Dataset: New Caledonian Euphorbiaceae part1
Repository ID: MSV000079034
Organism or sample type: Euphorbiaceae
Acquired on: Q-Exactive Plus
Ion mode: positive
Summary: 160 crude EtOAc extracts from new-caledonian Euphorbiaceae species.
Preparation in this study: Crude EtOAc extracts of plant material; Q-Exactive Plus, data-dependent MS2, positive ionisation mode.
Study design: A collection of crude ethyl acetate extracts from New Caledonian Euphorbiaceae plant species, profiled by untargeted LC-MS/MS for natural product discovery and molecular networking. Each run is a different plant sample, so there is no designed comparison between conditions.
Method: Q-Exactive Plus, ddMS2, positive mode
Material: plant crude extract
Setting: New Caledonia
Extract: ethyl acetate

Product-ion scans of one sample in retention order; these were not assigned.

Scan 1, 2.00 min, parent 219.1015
219.1016	477
202.0947	40
201.0910	371
192.9626	70
191.1062	55
190.0937	69
189.0909	999
188.0824	41
187.0752	72
186.0674	106
175.0751	117
174.0674	451
170.0722	63
169.0646	137
161.0959	23
159.1163	21
159.0805	326
159.0066	23
158.0721	74
157.0649	170
157.0109	25
150.9516	45
144.0567	45
141.0698	215
134.9558	69
131.0855	292
129.0699	132

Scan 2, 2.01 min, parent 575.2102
575.2098	999
443.1672	77
397.1245	196
365.3475	33
249.2379	35
151.0394	38
120.9526	35
84.8940	32
79.0263	31

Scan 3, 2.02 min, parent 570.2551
250.1146	57
249.1121	999
233.1178	25
219.1018	24
187.0758	26
114.0915	21

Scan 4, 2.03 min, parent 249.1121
249.1122	999
234.0884	48
231.1016	206
221.1167	83
221.0816	37
219.1018	52
218.0943	44
216.0785	111
206.0936	44
205.0845	38
204.0781	359
203.0702	46
199.0755	92
198.0676	50
189.0911	292
188.0803	43
187.0754	529
175.0753	42
173.0598	79
171.0805	165
170.0717	77
169.0760	56
161.0962	240
159.0805	776
157.0650	149
147.0438	35
145.0648	82
144.0569	60
143.0855	81
141.0701	67
133.1012	42
133.0647	43
131.0857	346
129.0701	220
128.0621	51
91.0547	35

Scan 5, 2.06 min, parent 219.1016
219.1015	398
202.0943	28
201.0910	430
191.1065	61
190.0942	75
189.0910	999
188.0831	35
187.0752	49
186.0676	126
175.0753	115
174.0675	445
170.0720	51
169.0646	143
163.0753	24
161.0959	37
160.0518	26
159.0804	313
158.0728	78
157.0648	197
145.0649	24
144.0571	34
141.0699	160
137.0596	28
131.0856	270
131.0490	24
129.0699	153
107.0492	26

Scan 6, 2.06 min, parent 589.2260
589.2255	999
574.1985	31
443.1690	130
428.1436	18
397.1255	112
341.0999	19
234.2092	13
117.1597	14

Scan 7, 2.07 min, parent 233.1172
233.1178	999
218.0942	119
205.0863	167
203.0708	34
202.0953	63
201.0915	875
200.0831	25
192.0786	339
191.0706	75
186.0681	89
183.0791	50
177.0552	98
174.0998	51
173.0965	627
173.0605	127
172.0886	39
172.0522	24
171.0810	71
170.0719	31
169.0650	177
167.0710	52
160.0519	25
159.0801	38
158.0730	310
155.0859	87
145.1014	189
145.0652	415
144.0574	96
143.0859	130
141.0701	201
132.0572	31
131.0494	56
128.0623	35
117.0704	102
107.0495	28
79.0551	41

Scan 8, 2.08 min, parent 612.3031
250.1151	112
249.1122	999
233.1172	60
219.1017	63
187.0748	48
85.0286	29
71.0498	28
64.0967	165

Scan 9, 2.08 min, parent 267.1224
250.1139	49
249.1119	999
234.0901	38
231.1015	66
219.1020	155
216.0782	61
204.0784	154
189.0910	234
187.0752	444
175.0753	34
171.0804	62
161.0964	129
159.0803	358
157.0644	115
145.0645	60
143.8244	33
131.0856	224
129.0701	70

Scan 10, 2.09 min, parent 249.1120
249.1122	999
234.0894	50
231.1013	203
221.1174	62
221.0812	22
219.1016	62
218.0941	47
216.0781	144
206.0936	27
205.0848	27
204.0782	352
203.0701	59
199.0750	82
198.0676	49
193.0862	46
190.0621	25
189.0910	270
188.0807	24
187.0755	499
175.0755	53
174.0676	44
173.0595	46
171.0802	183
170.0728	85
169.0762	70
161.0962	208
159.0806	779
157.0650	163
145.0651	78
144.0570	61
143.0861	90
141.0698	56
133.0646	22
131.0857	347
129.0700	203
128.0624	70

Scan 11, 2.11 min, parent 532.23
250.1158	244
249.1123	999
231.1013	39
223.0600	46
221.1172	28
219.1012	71
217.0861	25
204.0783	25
189.0918	50
188.0787	28
187.0756	127
167.0706	103
159.0807	94
157.0652	24
131.0857	22
63.9865	70

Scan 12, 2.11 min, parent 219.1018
219.1016	419
202.0940	33
201.0910	417
191.1063	59
190.0944	66
189.0910	999
188.0831	22
187.0746	30
186.0675	114
175.0752	112
174.0676	454
170.0725	54
169.0645	138
161.0959	28
160.0515	35
159.0804	287
158.0726	69
157.0648	195
144.0569	28
141.0699	176
137.0595	23
131.0856	298
131.0490	21
129.0700	135
64.0435	42

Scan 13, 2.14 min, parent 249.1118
249.1118	999
231.1011	220
221.1173	65
219.1010	49
218.0937	48
216.0774	127
206.0932	52
205.0851	51
204.0780	354
203.0702	62
199.0750	103
198.0681	40
189.0907	268
188.0813	43
187.0751	531
175.0746	46
174.0672	38
173.0599	62
171.0801	170
170.0723	74
169.0761	66
161.0958	222
159.0803	767
157.0646	179
147.0438	35
146.0726	38
145.0645	79
144.0569	85
143.0850	94
141.0696	61
133.0644	42
131.0855	326
129.0699	222
128.0617	43
115.0544	40
64.9929	49

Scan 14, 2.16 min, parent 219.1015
219.1015	385
203.1073	39
202.0943	116
201.0910	391
191.1076	52
190.0943	264
189.0909	999
188.0834	37
187.0724	35
186.0675	126
176.0794	23
175.0735	183
174.0675	526
171.0796	39
170.0715	75
169.0645	143
163.0753	23
161.0962	30
160.0836	64
160.0522	29
159.0804	300
158.0723	91
157.0648	198
145.0651	25
144.0571	35
143.0856	29
142.0730	36
141.0698	189
137.0598	32
132.0889	56
131.0856	292
131.0491	25
130.0730	26
129.0700	179
128.0620	21
115.0542	23

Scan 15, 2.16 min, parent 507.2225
434.2598	90
396.2837	46
291.1012	59
220.1035	63
219.1014	999
189.0911	237
137.0594	58
85.0291	75

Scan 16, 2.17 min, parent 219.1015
219.1013	423
202.0945	23
201.0909	413
191.1071	59
190.0947	61
189.0909	999
188.0830	30
187.0738	27
186.0674	129
175.0750	113
174.0674	453
170.0719	54
169.0646	141
163.0753	30
160.0517	35
159.0803	285
158.0730	78
157.0647	181
144.0568	28
143.0856	26
141.0698	171
137.0595	28
131.0855	268
131.0489	26
129.0700	147
63.9920	32
63.9881	53

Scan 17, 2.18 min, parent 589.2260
589.2307	999
564.0328	111
245.0308	95
168.9010	99
60.9998	85

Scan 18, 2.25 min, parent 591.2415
591.2417	999
574.3680	101
573.4509	43
573.3624	843
445.1843	147
257.1000	112
199.1712	21
189.0528	82
142.8514	25
114.0923	30

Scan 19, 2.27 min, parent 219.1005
219.1012	546
201.1653	24
201.0910	430
196.9561	22
192.9625	86
191.1061	73
190.0948	68
189.0910	999
187.0729	21
186.0675	127
175.0746	107
174.0675	423
170.0722	62
169.0650	111
159.0808	287
158.0715	28
157.0649	175
152.9669	39
150.9515	36
144.0568	24
141.0700	130
134.9562	93
131.0855	308
129.0699	121
61.0111	23

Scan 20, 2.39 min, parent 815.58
815.5805	988
814.5772	999

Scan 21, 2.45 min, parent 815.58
815.5800	999
670.4557	9
634.8340	10
562.9689	8
282.1211	9
183.1270	7
104.0862	7
97.9171	7
91.8973	7

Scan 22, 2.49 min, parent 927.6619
927.6614	999
64.4584	24

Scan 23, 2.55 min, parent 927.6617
927.6611	999

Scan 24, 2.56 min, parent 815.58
815.5797	999
481.9053	7
181.0480	6
102.9393	6

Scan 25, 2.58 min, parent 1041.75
1041.7478	999
1040.7455	906

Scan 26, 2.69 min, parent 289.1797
289.1794	999
272.1721	38
271.1687	490
271.1392	16
259.1682	16
253.1583	126
241.1583	16
225.1626	66
213.1266	12
211.1118	29
197.0959	16
187.1109	10
185.0958	41
183.1169	16
173.0957	67
171.0802	33
169.1010	11
155.0858	32
147.0802	47
143.0853	11
131.0855	16
121.0649	16
107.0858	11
81.0702	12

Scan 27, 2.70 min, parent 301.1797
301.1794	737
283.1692	123
255.1735	27
241.1219	28
205.1228	58
199.1121	50
187.1115	73
185.0960	36
175.1112	38
175.0747	31
171.0806	38
164.0785	27
163.0752	664
161.0959	36
159.0802	42
157.1013	28
151.1116	26
149.0960	38
149.0597	42
147.0800	34
145.0646	55
137.0960	71
137.0596	28
135.0804	165
133.1012	44
122.0681	28
121.0649	999
119.0855	26
117.0700	54
109.1014	106
107.0857	39
97.0650	33
95.0859	52
93.0701	29
69.0703	35
63.9546	101

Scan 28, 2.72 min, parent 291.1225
291.1222	368
250.1157	74
249.1117	999
232.1048	50
231.1011	729
221.1170	50
219.1008	41
217.0845	35
216.0778	249
204.0779	95
199.0751	81
198.0671	84
189.0907	154
187.0751	283
175.0757	27
173.0596	34
171.0800	151
170.0723	190
161.0956	82
159.0801	226
157.0645	44
153.0696	36
145.0655	23
143.0854	64
139.0386	64
131.0854	70
129.0698	56
128.0617	30
123.0438	32

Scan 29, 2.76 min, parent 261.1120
261.1106	101
220.1049	60
219.1011	623
202.0941	72
201.0906	999
191.1057	59
190.0943	37
189.0905	439
186.0668	117
175.0751	23
174.0668	71
170.0725	34
169.0648	117
159.0802	99
157.0644	36
141.0697	78
131.0855	27

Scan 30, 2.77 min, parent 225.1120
225.1122	156
210.0881	77
194.0926	37
193.0851	351
192.0778	129
183.1013	57
182.0926	74
181.0857	110
177.0541	22
176.0832	34
168.0777	274
167.0698	394
166.0936	21
165.0908	511
165.0546	25
165.0066	63
163.0750	32
162.0669	185
153.0535	29
152.0794	29
151.0750	999
150.0671	94
147.0804	26
139.0756	21
135.0804	82
123.0800	29
121.0644	32
105.0700	24
93.0696	22

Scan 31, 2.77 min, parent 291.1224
291.1222	351
250.1150	72
249.1116	999
247.0966	26
232.1045	64
231.1011	728
221.1169	55
219.1013	45
217.0844	52
216.0777	262
204.0778	102
199.0748	92
198.0672	94
189.0907	137
188.0810	28
187.0751	301
175.0753	23
173.0594	32
171.0802	138
170.0722	174
161.0958	70
159.0802	221
157.0645	44
153.0696	35
145.0647	22
143.0853	61
131.0854	59
129.0698	43
128.0619	27

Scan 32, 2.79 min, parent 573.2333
365.1395	20
321.1126	30
292.1259	92
291.1224	999
249.1115	463
247.0964	32
232.1057	24
231.1013	412
228.1596	23
219.1013	52
209.1655	25
187.0751	35
167.0697	62
159.0806	26
114.0915	161

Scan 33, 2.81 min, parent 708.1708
597.8073	67
517.0240	79
471.0764	72
411.0485	83
383.2175	63
354.9073	70
347.8072	62
321.1094	75
317.0106	154
281.0107	69
231.1011	115
224.9831	62
217.0853	129
204.0784	70
188.9934	58
187.0749	143
181.0862	86
173.0595	104
167.0698	383
114.0914	281
63.9460	999

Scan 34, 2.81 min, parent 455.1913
437.3630	25
340.2556	36
335.7766	23
245.1869	41
233.1170	131
228.1596	176
209.1647	101
205.8738	26
201.0908	88
173.0959	46
145.0653	34
115.0948	131
114.0914	999
113.1069	33
96.0808	32
80.0214	23
69.0704	48

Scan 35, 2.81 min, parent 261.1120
261.1099	93
220.1046	30
219.1013	628
213.0906	27
202.0939	69
201.0907	999
191.1061	38
190.0944	31
189.0907	432
187.0740	29
186.0673	131
175.0745	35
174.0672	88
170.0721	68
169.0647	90
159.0803	102
158.0725	36
157.0644	35
141.0698	106
131.0854	53

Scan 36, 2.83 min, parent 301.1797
301.1793	999
283.1693	33
239.1430	34
205.1220	36
199.1114	52
187.1120	49
185.0959	49
175.1109	30
175.0750	32
163.0750	556
161.0957	31
159.0802	26
157.1009	26
145.0645	31
137.0959	48
135.0801	123
133.1009	33
122.0682	37
121.0648	847
117.0698	42
109.1011	94
107.0856	34
97.0651	27
95.0858	54
93.0702	22
83.0858	29

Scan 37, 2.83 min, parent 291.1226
291.1225	332
250.1149	70
249.1118	999
232.1053	51
231.1012	733
221.1165	62
219.1017	36
217.0842	60
216.0778	240
204.0779	114
199.0751	97
198.0675	93
189.0907	124
187.0751	307
171.0802	147
170.0724	180
161.0960	80
159.0802	196
157.0646	40
153.0698	40
147.0437	27
143.0851	73
139.0388	51
131.0850	67
129.0698	52
128.0622	38

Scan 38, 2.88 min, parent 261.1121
261.1094	78
220.1043	41
219.1012	593
213.0906	24
202.0942	60
201.0906	999
191.1061	45
190.0941	33
189.0907	460
187.0744	31
186.0672	139
175.0749	48
174.0673	87
170.0724	67
169.0644	125
159.0802	100
158.0726	37
157.0645	44
141.0696	98
131.0854	51

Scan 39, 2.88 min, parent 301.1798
301.1791	999
284.1739	18
283.1669	35
282.1554	32
241.1581	23
239.1435	25
187.1117	34
185.0957	28
173.0949	26
163.0750	481
149.0600	20
147.0801	19
145.1007	18
145.0645	30
137.0958	32
137.0598	22
135.0802	136
133.0377	16
122.0678	21
121.0647	747
119.0861	25
117.0703	34
109.1013	104
107.0853	24
105.0698	23
97.1239	19
95.0859	31
89.1017	17
62.0190	36

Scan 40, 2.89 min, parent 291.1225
291.1217	397
272.1717	33
250.1148	45
249.1119	999
247.0968	31
232.1048	39
231.1013	681
221.1167	46
219.1016	22
217.0846	28
216.0775	251
207.0653	36
206.8962	27
204.0779	92
199.0746	113
198.0670	139
189.0909	118
187.0752	262
175.0746	28
173.0596	28
171.0806	147
170.0722	161
161.0957	75
161.0594	25
159.0799	180
153.0701	31
149.0959	29
147.0440	30
143.0853	78
139.0388	170
131.0853	108
129.0697	24
123.0437	95
109.0650	43
95.0857	34
93.0695	23
